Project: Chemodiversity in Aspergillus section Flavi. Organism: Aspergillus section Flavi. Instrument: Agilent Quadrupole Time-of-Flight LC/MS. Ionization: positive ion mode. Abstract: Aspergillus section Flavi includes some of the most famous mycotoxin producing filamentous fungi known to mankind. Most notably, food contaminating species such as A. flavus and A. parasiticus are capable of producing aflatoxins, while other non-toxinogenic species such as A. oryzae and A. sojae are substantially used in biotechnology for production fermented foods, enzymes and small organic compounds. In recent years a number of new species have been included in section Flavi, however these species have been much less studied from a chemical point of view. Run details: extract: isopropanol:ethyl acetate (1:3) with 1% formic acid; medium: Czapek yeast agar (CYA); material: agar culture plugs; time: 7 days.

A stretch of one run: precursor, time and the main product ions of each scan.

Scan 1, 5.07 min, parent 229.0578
#ProductMz	abundance
81.0453	100
124.9516	58
124.9732	11
152.1703	17

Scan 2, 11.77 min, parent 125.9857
#ProductMz	abundance
40.9694	100

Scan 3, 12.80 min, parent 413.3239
#ProductMz	abundance
196.8550	15
217.1032	25
389.2914	6
413.3264	100

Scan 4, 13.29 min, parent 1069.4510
#ProductMz	abundance
829.3040	23
830.3034	2
1063.2026	1
1069.4521	100

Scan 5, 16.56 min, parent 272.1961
#ProductMz	abundance
83.0851	2
88.0754	22
111.0427	3
185.1262	14
272.1974	100

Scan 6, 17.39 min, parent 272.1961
#ProductMz	abundance
185.1262	11
206.0785	6
272.1973	100

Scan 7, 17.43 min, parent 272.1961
#ProductMz	abundance
59.0597	11
88.0761	18
185.1283	21
272.1971	100

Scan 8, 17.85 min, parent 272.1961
#ProductMz	abundance
81.9399	1
185.1278	16
237.1798	13
272.1960	100

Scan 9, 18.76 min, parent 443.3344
#ProductMz	abundance
59.0601	100
59.0835	5
73.0761	59
328.8418	7
443.3341	55
